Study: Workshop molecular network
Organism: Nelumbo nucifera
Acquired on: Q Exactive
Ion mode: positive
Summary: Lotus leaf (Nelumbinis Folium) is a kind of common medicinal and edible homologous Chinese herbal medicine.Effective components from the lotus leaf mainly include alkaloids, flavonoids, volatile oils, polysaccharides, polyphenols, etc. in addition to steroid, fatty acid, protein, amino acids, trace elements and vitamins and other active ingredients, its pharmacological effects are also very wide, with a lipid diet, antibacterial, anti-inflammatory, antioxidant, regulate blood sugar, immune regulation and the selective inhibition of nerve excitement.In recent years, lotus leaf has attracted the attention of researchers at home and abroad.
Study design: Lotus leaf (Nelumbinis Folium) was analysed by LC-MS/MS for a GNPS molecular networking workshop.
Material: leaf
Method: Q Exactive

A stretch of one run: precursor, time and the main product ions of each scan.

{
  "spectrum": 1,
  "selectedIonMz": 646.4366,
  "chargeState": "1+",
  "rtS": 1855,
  "mz_values": [219.1739, 428.2685, 212.1177, 220.1770, 429.2722, 430.2880, 89.0600, 646.4313, 203.1436],
  "intensity_values": [1000, 254, 122, 108, 92, 73, 32, 32, 23]
}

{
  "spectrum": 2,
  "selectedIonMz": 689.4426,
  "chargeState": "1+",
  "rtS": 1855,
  "mz_values": [219.1739, 234.1848, 260.1639, 335.2108, 212.1180, 220.1774, 310.2153, 89.0600, 336.2124, 235.1880, 430.2847, 261.1664, 219.1958, 219.1516, 57.0704, 213.1207, 95.0859, 234.1609],
  "intensity_values": [1000, 596, 340, 259, 208, 177, 112, 69, 61, 60, 48, 47, 29, 27, 27, 26, 24, 23]
}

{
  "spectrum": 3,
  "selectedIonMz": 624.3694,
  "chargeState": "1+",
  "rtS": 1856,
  "mz_values": [219.1740, 212.1178, 313.1440, 220.1774, 406.2016, 213.1216, 314.1479, 288.1488, 407.2048, 428.2692, 429.2721],
  "intensity_values": [1000, 379, 256, 141, 117, 55, 53, 52, 42, 39, 29]
}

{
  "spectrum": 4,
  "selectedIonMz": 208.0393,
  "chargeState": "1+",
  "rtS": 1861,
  "mz_values": [84.9601, 125.9861, 115.9641, 117.9595, 143.9965, 102.9704, 133.9744, 116.9619, 145.0090],
  "intensity_values": [1000, 314, 264, 137, 133, 75, 36, 26, 20]
}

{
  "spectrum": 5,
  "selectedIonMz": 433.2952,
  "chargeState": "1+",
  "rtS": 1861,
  "mz_values": [220.1772, 219.1738, 212.1177, 213.1210, 221.1802, 214.1245, 431.2870],
  "intensity_values": [1000, 783, 583, 581, 182, 82, 63]
}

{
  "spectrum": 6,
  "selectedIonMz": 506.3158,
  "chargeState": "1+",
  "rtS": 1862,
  "mz_values": [219.1739, 288.1487, 212.1174, 220.1770, 289.1533, 195.0915, 81.0702, 95.0856, 57.0706, 345.1814, 442.1531, 109.1015, 444.1490, 71.0860, 443.1515, 260.1064, 460.1635, 107.0856],
  "intensity_values": [1000, 512, 170, 150, 81, 67, 56, 50, 40, 38, 37, 35, 30, 29, 28, 28, 27, 27]
}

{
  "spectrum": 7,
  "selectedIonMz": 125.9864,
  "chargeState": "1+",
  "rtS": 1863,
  "mz_values": [84.9601, 81.0148, 90.0200, 60.9583, 72.0096, 83.0132, 102.9705, 92.0184, 81.0703, 69.0705, 64.9553, 84.0101, 56.9654, 109.1013, 124.0394, 79.0546, 55.0549, 97.0280],
  "intensity_values": [1000, 636, 346, 230, 153, 109, 57, 57, 47, 41, 38, 37, 36, 35, 31, 26, 25, 23]
}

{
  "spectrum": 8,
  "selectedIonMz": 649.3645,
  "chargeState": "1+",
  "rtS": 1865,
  "mz_values": [219.1740, 212.1179, 431.1973, 220.1773, 430.2867, 432.2001, 649.3613, 213.1216, 431.2863, 429.2722, 428.2661, 221.1801],
  "intensity_values": [1000, 299, 225, 218, 121, 85, 54, 47, 46, 33, 31, 29]
}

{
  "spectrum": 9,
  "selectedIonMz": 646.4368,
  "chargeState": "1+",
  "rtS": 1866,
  "mz_values": [219.1739, 428.2690, 212.1178, 220.1772, 429.2723, 430.2860, 646.4362, 89.0599],
  "intensity_values": [1000, 247, 133, 98, 73, 54, 47, 29]
}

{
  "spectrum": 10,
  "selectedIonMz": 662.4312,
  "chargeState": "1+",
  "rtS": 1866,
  "mz_values": [233.1531, 219.1739, 308.2001, 212.1178, 234.1570, 309.2038, 220.1769, 444.2658, 326.2100, 495.2644, 439.1989, 430.2841, 89.0599, 213.1207, 81.0704, 145.1007, 93.0702, 109.1012],
  "intensity_values": [1000, 868, 825, 421, 167, 164, 131, 118, 113, 89, 62, 51, 45, 36, 35, 34, 30, 29]
}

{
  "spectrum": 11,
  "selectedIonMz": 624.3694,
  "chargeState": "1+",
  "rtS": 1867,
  "mz_values": [219.1740, 212.1178, 313.1442, 220.1773, 406.2017, 314.1469, 213.1208, 288.1490, 428.2703, 407.2043, 195.0916, 429.2725, 430.2826],
  "intensity_values": [1000, 396, 254, 161, 117, 63, 55, 54, 51, 43, 25, 24, 22]
}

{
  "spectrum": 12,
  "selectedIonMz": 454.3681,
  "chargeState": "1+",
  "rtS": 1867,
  "mz_values": [219.1739, 220.1773, 317.1784, 89.0601, 318.1832, 95.0857, 335.1883, 133.0858],
  "intensity_values": [1000, 150, 137, 51, 34, 25, 22, 21]
}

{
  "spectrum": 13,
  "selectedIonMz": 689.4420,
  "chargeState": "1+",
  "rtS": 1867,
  "mz_values": [219.1741, 234.1849, 260.1642, 212.1180, 335.2114, 220.1775, 235.1879, 89.0600, 310.2158, 261.1676, 430.2841, 213.1216, 133.0860, 336.2145, 219.1957, 428.2662, 620.6484, 88.0216],
  "intensity_values": [1000, 601, 352, 273, 233, 123, 87, 76, 69, 55, 52, 45, 38, 34, 33, 29, 24, 23]
}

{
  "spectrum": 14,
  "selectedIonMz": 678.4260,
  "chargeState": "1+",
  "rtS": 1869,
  "mz_values": [219.1740, 265.1074, 220.1772, 460.2573, 375.1917, 89.0600, 366.1339, 461.2637, 212.1175, 95.0858, 376.1991, 219.1964, 266.1096, 458.2798, 428.2694, 367.1342, 71.0860, 236.1182],
  "intensity_values": [1000, 158, 154, 152, 112, 90, 71, 54, 48, 33, 28, 28, 27, 27, 27, 23, 22, 21]
}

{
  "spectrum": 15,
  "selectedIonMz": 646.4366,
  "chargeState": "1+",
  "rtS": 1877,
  "mz_values": [219.1739, 428.2689, 220.1772, 212.1178, 429.2721, 646.4368, 430.2848],
  "intensity_values": [1000, 373, 118, 118, 108, 99, 55]
}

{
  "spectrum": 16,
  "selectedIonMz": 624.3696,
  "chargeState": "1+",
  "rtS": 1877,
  "mz_values": [219.1740, 212.1179, 313.1439, 220.1772, 406.2022, 213.1219, 288.1491, 314.1473, 407.2044, 203.1424, 428.2687, 195.0914, 430.2815],
  "intensity_values": [1000, 411, 251, 165, 125, 72, 56, 53, 37, 35, 27, 24, 21]
}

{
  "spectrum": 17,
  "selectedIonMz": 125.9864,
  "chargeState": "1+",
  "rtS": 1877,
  "mz_values": [84.9601, 81.0148, 90.0200, 60.9583, 72.0096, 83.0132, 102.9705, 81.0703, 109.1013, 92.0186, 64.9553, 124.0393, 56.9655, 74.0081, 69.0705, 79.0546, 55.0549, 71.9524],
  "intensity_values": [1000, 654, 258, 224, 192, 139, 57, 47, 46, 42, 39, 36, 36, 33, 31, 24, 24, 20]
}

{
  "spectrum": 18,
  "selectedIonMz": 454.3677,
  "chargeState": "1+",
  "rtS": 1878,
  "mz_values": [219.1739, 220.1773, 317.1782, 89.0600, 95.0857, 318.1822, 133.0856, 335.1894, 369.1604],
  "intensity_values": [1000, 161, 122, 60, 27, 24, 23, 22, 22]
}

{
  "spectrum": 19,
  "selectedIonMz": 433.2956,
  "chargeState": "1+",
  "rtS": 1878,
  "mz_values": [220.1771, 219.1738, 213.1210, 212.1177, 221.1802, 214.1245, 431.2872],
  "intensity_values": [1000, 792, 587, 569, 178, 83, 68]
}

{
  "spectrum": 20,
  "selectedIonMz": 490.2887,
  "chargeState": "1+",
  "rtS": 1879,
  "mz_values": [212.1178, 219.1740, 213.1212, 135.0803, 247.9256, 419.1774, 270.1229, 220.1768, 420.1792, 249.9227, 448.0815, 401.1646, 109.1012, 94.0653, 57.0704, 450.0773, 95.0858, 402.1687],
  "intensity_values": [1000, 288, 138, 83, 81, 78, 74, 73, 48, 47, 45, 40, 39, 31, 25, 25, 21, 21]
}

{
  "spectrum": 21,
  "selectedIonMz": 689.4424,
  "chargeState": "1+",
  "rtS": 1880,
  "mz_values": [219.1740, 234.1848, 260.1639, 212.1177, 335.2119, 220.1774, 310.2151, 235.1878, 88.0216, 261.1664, 336.2131, 89.0601, 430.2830, 213.1213, 71.0858, 246.2903, 311.2209, 645.2705],
  "intensity_values": [1000, 596, 346, 245, 215, 119, 80, 63, 52, 48, 48, 44, 42, 38, 27, 26, 26, 24]
}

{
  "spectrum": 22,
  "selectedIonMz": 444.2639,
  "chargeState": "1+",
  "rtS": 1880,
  "mz_values": [233.1532, 212.1179, 444.2645, 428.2681, 234.1568, 250.1800, 219.1741, 84.0447, 178.1224, 179.1063, 285.1732, 303.1828, 195.0914, 81.0704, 359.0265, 194.1177, 213.1201, 73.0472],
  "intensity_values": [1000, 665, 317, 281, 177, 164, 162, 85, 75, 59, 57, 55, 55, 49, 47, 47, 46, 41]
}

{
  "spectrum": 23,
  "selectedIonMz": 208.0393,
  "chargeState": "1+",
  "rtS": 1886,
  "mz_values": [84.9601, 125.9861, 115.9641, 117.9595, 143.9965, 102.9705, 133.9744, 116.9613, 145.0089, 184.0011],
  "intensity_values": [1000, 340, 294, 150, 135, 75, 38, 27, 22, 21]
}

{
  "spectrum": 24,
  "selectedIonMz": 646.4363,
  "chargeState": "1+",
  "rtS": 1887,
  "mz_values": [219.1739, 428.2688, 429.2719, 646.4357, 220.1773],
  "intensity_values": [1000, 573, 187, 171, 134]
}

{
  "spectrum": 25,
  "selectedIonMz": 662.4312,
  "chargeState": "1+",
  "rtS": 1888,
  "mz_values": [219.1739, 339.2061, 220.1772, 444.2638, 233.1533, 308.2007, 445.2686, 340.2085, 212.1179, 495.2642],
  "intensity_values": [1000, 186, 134, 96, 88, 39, 38, 35, 31, 22]
}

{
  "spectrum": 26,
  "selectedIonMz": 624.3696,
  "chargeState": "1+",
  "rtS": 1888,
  "mz_values": [219.1740, 212.1180, 313.1440, 220.1774, 406.2017, 288.1492, 314.1460, 213.1214, 407.2043, 203.1428, 430.2853],
  "intensity_values": [1000, 449, 276, 158, 146, 62, 55, 52, 29, 26, 26]
}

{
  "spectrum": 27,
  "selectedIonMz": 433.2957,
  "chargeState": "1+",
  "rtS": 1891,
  "mz_values": [220.1772, 219.1738, 213.1210, 212.1178, 221.1803, 214.1244, 431.2874, 94.0654],
  "intensity_values": [1000, 795, 597, 575, 179, 85, 66, 21]
}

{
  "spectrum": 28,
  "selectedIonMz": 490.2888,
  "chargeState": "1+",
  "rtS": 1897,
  "mz_values": [212.1178, 219.1740, 213.1214, 220.1775, 135.0804, 270.1223, 247.9248, 249.9230, 401.1642, 419.1767, 448.0793, 450.0767, 449.1971, 81.0701, 94.0652, 105.0697, 271.1258, 119.0604],
  "intensity_values": [1000, 321, 151, 80, 79, 67, 57, 55, 54, 52, 43, 39, 38, 37, 32, 30, 28, 27]
}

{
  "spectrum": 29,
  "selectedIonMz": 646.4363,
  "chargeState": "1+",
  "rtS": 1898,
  "mz_values": [219.1739, 428.2688, 429.2719, 646.4358, 220.1773, 89.0600, 212.1183],
  "intensity_values": [1000, 612, 203, 172, 148, 27, 23]
}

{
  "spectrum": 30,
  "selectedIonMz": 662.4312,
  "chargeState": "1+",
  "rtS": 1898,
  "mz_values": [219.1739, 444.2639, 220.1773, 339.2059, 233.1526, 445.2676, 212.1178, 308.2005, 340.2095],
  "intensity_values": [1000, 223, 156, 89, 86, 73, 44, 37, 21]
}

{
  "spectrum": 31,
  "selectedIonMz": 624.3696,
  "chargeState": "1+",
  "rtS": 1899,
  "mz_values": [219.1739, 212.1178, 313.1440, 220.1775, 406.2018, 288.1490, 213.1215, 407.2059, 314.1484, 203.1421, 430.2833],
  "intensity_values": [1000, 379, 223, 154, 118, 55, 46, 45, 43, 25, 21]
}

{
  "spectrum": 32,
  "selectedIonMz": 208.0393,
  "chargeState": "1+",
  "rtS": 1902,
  "mz_values": [84.9601, 125.9862, 115.9641, 117.9595, 143.9966, 102.9705, 133.9744, 116.9614, 184.0013, 135.9698, 145.0090],
  "intensity_values": [1000, 327, 276, 141, 141, 76, 41, 26, 23, 22, 20]
}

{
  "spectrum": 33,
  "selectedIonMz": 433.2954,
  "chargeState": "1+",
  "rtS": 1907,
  "mz_values": [220.1772, 219.1738, 212.1178, 213.1211, 221.1802, 214.1245, 431.2876, 94.0654],
  "intensity_values": [1000, 788, 583, 575, 188, 79, 71, 22]
}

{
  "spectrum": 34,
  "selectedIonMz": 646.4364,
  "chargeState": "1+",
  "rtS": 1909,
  "mz_values": [219.1739, 428.2688, 429.2722, 646.4357, 220.1773, 89.0601, 212.1180, 133.0858, 430.2830, 203.1431],
  "intensity_values": [1000, 489, 157, 141, 117, 98, 56, 45, 33, 21]
}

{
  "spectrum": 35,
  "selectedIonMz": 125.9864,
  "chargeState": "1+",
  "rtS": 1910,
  "mz_values": [84.9601, 81.0148, 90.0199, 60.9583, 72.0096, 83.0132, 102.9705, 92.0183, 124.0392, 81.0704, 64.9554, 109.1013, 74.0080, 69.0703, 83.0495, 85.0765, 55.0549, 56.9654],
  "intensity_values": [1000, 779, 298, 257, 244, 119, 61, 50, 47, 43, 43, 42, 41, 39, 39, 35, 35, 28]
}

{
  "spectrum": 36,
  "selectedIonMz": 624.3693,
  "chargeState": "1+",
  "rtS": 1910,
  "mz_values": [219.1739, 212.1178, 313.1437, 220.1773, 406.2026, 314.1489, 213.1214, 288.1499, 407.2043, 430.2827],
  "intensity_values": [1000, 384, 246, 151, 147, 52, 52, 38, 38, 22]
}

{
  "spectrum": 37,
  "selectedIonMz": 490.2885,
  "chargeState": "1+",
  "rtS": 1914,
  "mz_values": [212.1178, 219.1740, 213.1217, 220.1774, 247.9259, 135.0800, 270.1234, 249.9253, 419.1766, 449.1960, 450.0778, 448.0798, 401.1655, 94.0654, 402.1682, 195.0913, 81.0701, 119.0602],
  "intensity_values": [1000, 342, 127, 98, 80, 70, 67, 58, 54, 49, 47, 46, 38, 34, 29, 28, 27, 27]
}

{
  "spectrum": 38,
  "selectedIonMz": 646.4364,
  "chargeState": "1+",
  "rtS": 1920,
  "mz_values": [219.1739, 428.2687, 429.2720, 212.1178, 646.4357, 89.0601, 220.1772, 133.0857, 430.2841],
  "intensity_values": [1000, 349, 116, 103, 95, 90, 79, 43, 43]
}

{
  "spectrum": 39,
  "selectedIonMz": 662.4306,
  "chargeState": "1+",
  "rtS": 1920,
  "mz_values": [219.1739, 444.2646, 220.1775, 233.1531, 339.2069, 212.1176, 495.2662, 308.1999, 445.2666, 439.2046, 95.0859, 428.2690, 107.0857, 219.1958],
  "intensity_values": [1000, 188, 153, 122, 85, 84, 53, 45, 39, 26, 24, 23, 23, 21]
}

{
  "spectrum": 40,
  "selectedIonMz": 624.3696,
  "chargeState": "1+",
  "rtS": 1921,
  "mz_values": [219.1739, 212.1179, 313.1438, 220.1775, 406.2026, 213.1207, 314.1472, 288.1486, 407.2045],
  "intensity_values": [1000, 394, 266, 159, 133, 55, 49, 45, 34]
}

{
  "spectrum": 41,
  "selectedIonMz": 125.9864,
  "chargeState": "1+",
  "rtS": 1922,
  "mz_values": [84.9601, 81.0147, 90.0200, 60.9584, 72.0095, 83.0132, 102.9705, 92.0185, 81.0703, 124.0391, 109.1014, 64.9553, 84.0101, 74.0080, 83.0495, 69.0704, 79.0547, 56.9653],
  "intensity_values": [1000, 691, 259, 213, 206, 103, 73, 52, 47, 43, 42, 38, 36, 34, 30, 29, 29, 28]
}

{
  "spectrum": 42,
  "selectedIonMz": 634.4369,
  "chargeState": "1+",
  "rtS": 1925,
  "mz_values": [219.1740, 416.2689, 417.2728, 220.1773, 634.4339, 89.0600, 133.1005, 145.1010, 95.0857, 81.0703, 107.0857, 119.0857, 147.1168, 416.2128, 131.0852, 121.1011, 195.0913, 159.1166],
  "intensity_values": [1000, 800, 182, 150, 94, 55, 44, 43, 41, 41, 39, 37, 36, 34, 34, 33, 33, 31]
}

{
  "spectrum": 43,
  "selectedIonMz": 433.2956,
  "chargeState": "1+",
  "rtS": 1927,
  "mz_values": [220.1772, 219.1739, 212.1178, 213.1211, 221.1803, 214.1245, 431.2877],
  "intensity_values": [1000, 757, 576, 571, 184, 73, 62]
}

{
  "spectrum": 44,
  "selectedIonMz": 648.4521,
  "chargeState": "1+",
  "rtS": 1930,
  "mz_values": [219.1738, 212.1178, 220.1772, 430.2844, 213.1213, 431.2877],
  "intensity_values": [1000, 208, 161, 67, 29, 23]
}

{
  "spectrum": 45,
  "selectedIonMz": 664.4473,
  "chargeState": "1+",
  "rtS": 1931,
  "mz_values": [219.1740, 220.1775, 428.2686, 446.2771, 429.2728, 233.1526, 212.1179, 106.0653, 444.2630, 445.2656, 234.1848, 495.2646],
  "intensity_values": [1000, 180, 130, 49, 46, 40, 39, 37, 36, 24, 23, 21]
}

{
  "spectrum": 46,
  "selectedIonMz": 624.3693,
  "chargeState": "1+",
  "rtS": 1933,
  "mz_values": [219.1739, 212.1179, 313.1443, 220.1773, 406.2030, 314.1469, 288.1483, 213.1207, 407.2052, 81.0705],
  "intensity_values": [1000, 424, 227, 134, 120, 69, 55, 55, 31, 20]
}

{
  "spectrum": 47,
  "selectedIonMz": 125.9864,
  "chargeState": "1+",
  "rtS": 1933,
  "mz_values": [84.9601, 81.0148, 90.0200, 60.9584, 72.0095, 83.0133, 102.9707, 92.0185, 81.0703, 109.1013, 69.0704, 64.9553, 56.9656, 79.0547, 124.0393, 74.0080, 55.0550, 84.0103],
  "intensity_values": [1000, 760, 279, 242, 218, 117, 66, 62, 47, 43, 38, 33, 32, 31, 30, 30, 28, 26]
}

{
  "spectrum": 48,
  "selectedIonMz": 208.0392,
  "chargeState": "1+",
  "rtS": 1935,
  "mz_values": [84.9601, 125.9862, 115.9642, 117.9595, 143.9966, 102.9705, 133.9746, 116.9614, 145.0090, 184.0013],
  "intensity_values": [1000, 340, 272, 135, 134, 74, 41, 25, 21, 21]
}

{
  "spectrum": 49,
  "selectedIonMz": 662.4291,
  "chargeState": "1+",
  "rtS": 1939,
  "mz_values": [219.1739, 444.2632, 220.1776, 233.1529, 428.2690, 194.1180, 495.2630, 212.1174, 388.2015, 445.2672, 446.2776, 339.2067, 308.2005],
  "intensity_values": [1000, 138, 105, 68, 57, 51, 44, 42, 36, 35, 32, 26, 22]
}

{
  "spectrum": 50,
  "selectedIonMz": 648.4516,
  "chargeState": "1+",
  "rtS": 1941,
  "mz_values": [219.1739, 212.1179, 220.1773, 430.2846, 213.1213, 431.2880],
  "intensity_values": [1000, 195, 149, 65, 25, 21]
}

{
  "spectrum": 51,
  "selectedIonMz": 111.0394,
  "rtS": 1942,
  "mz_values": [88.0046, 87.0044, 89.0022, 97.0098, 71.0610, 98.0073, 77.9993, 96.0098, 69.0703, 100.0114, 78.9994, 79.9969, 67.0547, 55.0548, 74.9980, 72.9377, 57.9353],
  "intensity_values": [1000, 540, 455, 439, 182, 159, 84, 76, 69, 55, 44, 39, 32, 29, 22, 21, 20]
}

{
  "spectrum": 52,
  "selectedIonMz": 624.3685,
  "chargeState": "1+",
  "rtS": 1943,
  "mz_values": [219.1740, 212.1179, 313.1443, 406.2021, 220.1773, 213.1213, 104.1073, 314.1468, 288.1479, 203.1422, 95.0860, 407.2041, 219.1958, 93.0700, 275.2015, 430.2824, 67.0547, 109.1012],
  "intensity_values": [1000, 437, 250, 135, 133, 64, 62, 59, 50, 33, 27, 26, 25, 25, 24, 23, 22, 21]
}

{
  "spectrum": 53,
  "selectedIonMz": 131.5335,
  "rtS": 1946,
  "mz_values": [88.0046, 89.0023, 97.0098, 115.9642, 98.0076, 117.9596, 87.0045, 78.9994, 116.9722, 111.0204, 100.0147, 113.9638, 101.0115, 112.0180, 79.9970, 90.0010],
  "intensity_values": [1000, 431, 388, 263, 163, 109, 99, 56, 45, 45, 43, 39, 29, 23, 21, 21]
}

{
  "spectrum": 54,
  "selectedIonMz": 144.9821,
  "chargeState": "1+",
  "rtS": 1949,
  "mz_values": [79.0183, 121.9662, 70.0131, 88.0235, 56.9655, 122.0192, 123.9643, 81.0147, 62.9297, 103.9558, 144.9819, 61.0079, 73.0289, 86.0261],
  "intensity_values": [1000, 433, 354, 293, 136, 69, 63, 62, 62, 56, 28, 28, 25, 25]
}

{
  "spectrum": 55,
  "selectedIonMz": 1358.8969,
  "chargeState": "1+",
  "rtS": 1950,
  "mz_values": [219.1740, 648.4517, 430.2848, 212.1179, 649.4545, 220.1776, 431.2880, 224.1176, 203.1430],
  "intensity_values": [1000, 285, 245, 223, 95, 91, 51, 29, 27]
}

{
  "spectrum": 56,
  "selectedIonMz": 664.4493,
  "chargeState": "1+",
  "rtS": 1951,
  "mz_values": [219.1739, 179.1064, 220.1772, 212.1180, 313.1778, 233.1534, 428.2697, 495.2639, 446.2775, 444.2629, 429.2731, 295.2043, 445.2682, 430.2819, 219.1517, 184.0729, 496.2719, 106.0652],
  "intensity_values": [1000, 207, 189, 132, 83, 62, 61, 60, 53, 51, 50, 41, 36, 35, 30, 29, 24, 23]
}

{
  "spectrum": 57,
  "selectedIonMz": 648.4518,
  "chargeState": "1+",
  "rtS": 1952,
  "mz_values": [219.1739, 212.1178, 220.1773, 430.2846, 213.1214],
  "intensity_values": [1000, 185, 150, 65, 24]
}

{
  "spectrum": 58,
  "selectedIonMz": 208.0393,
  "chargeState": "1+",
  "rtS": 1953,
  "mz_values": [84.9601, 125.9862, 115.9642, 117.9596, 143.9966, 102.9705, 133.9745, 116.9613, 135.9700],
  "intensity_values": [1000, 315, 299, 152, 131, 78, 44, 26, 20]
}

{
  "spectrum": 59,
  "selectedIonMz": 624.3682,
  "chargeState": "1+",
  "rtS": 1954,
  "mz_values": [219.1741, 212.1179, 313.1445, 104.1072, 220.1773, 406.2029, 314.1459, 288.1494, 407.2066, 213.1211, 203.1424, 313.2737, 121.1012, 81.0705, 67.0548, 95.0859, 430.2846, 119.0859],
  "intensity_values": [1000, 417, 272, 180, 123, 120, 65, 65, 51, 44, 32, 28, 26, 26, 25, 23, 22, 20]
}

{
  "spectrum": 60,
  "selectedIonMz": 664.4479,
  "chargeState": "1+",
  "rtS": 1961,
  "mz_values": [219.1740, 179.1064, 220.1770, 212.1178, 444.2648, 445.2692, 430.2866, 495.2630, 428.2686, 446.2767, 233.1528, 81.0701, 180.1099, 429.2712, 313.1789, 295.2057, 184.0730, 439.2024],
  "intensity_values": [1000, 364, 212, 201, 85, 68, 66, 59, 56, 52, 43, 40, 39, 38, 35, 32, 30, 25]
}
